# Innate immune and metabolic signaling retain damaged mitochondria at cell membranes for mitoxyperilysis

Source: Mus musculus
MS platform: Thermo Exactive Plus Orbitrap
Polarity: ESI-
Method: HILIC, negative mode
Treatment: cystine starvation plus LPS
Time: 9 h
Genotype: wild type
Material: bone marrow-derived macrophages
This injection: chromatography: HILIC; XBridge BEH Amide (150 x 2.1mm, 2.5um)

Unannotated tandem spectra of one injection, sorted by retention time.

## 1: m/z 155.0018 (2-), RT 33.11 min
55.8048 45
57.3162 46
59.0131 100
61.0405 65
65.3873 53
71.7207 49
72.9928 81
73.8034 45
78.0869 53
81.0904 66
91.6330 69
92.8216 58
105.5555 59
111.0817 85
113.0610 83
115.1898 55
119.5156 58
121.0038 62
128.2049 54
137.0608 79
149.9416 62
156.9008 60
169.3670 64
173.1803 69

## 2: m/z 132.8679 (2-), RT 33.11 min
59.0134 4
71.0135 33
72.9927 9
75.0084 1
76.9696 2
89.0243 5
115.0037 80
132.8680 100

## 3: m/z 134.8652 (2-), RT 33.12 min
68.1385 1
69.0872 1
77.1595 1
81.2421 1
86.8585 1
91.6334 1
107.0502 1
134.8654 100

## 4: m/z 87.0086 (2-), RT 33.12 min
64.9791 9
69.2874 8
69.6193 9
70.5893 8
73.6276 10
82.7868 8
84.6305 10
87.0086 100
94.4738 9

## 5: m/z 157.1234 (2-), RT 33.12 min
50.3739 1
50.4375 1
53.5561 1
54.3521 1
54.7694 1
59.0133 13
60.9075 1
62.7146 1
75.0083 8
83.9838 2
86.4182 1
86.6919 1
87.3896 1
91.4510 1
97.0658 8
109.1972 1
113.0610 2
113.0971 4
114.9887 10
123.0205 2
130.2839 2
133.2056 2
139.0764 8
157.1234 100
161.4599 2
176.9673 2

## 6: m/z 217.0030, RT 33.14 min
59.0133 100
132.9821 1
174.9926 43
217.0032 9

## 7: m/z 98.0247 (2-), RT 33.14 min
52.7408 1
56.3955 1
69.7337 1
70.5826 1
71.0133 1
75.3795 1
81.3238 1
98.0247 100
116.6412 1

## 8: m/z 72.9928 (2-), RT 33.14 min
50.0123 1
53.8001 1
55.4437 1
56.6738 1
58.8501 1
72.9927 100
80.2361 1
82.5854 1

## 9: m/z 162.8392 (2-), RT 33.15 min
119.0501 1
162.8392 100

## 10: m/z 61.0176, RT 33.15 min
60.9881 8
60.9926 4
61.0176 100

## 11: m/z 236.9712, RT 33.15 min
59.0133 100
78.9587 2
132.9604 1
133.9681 7
176.9714 8
177.9579 7
194.9818 43

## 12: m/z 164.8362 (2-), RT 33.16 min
54.4076 1
55.2573 1
63.4234 1
70.4520 1
84.6504 1
89.9992 1
93.0345 1
111.4323 1
112.8697 1
114.3093 1
121.0293 1
121.0653 1
127.1815 1
130.5650 1
164.8362 100
169.2635 1
170.8562 1
175.9825 1
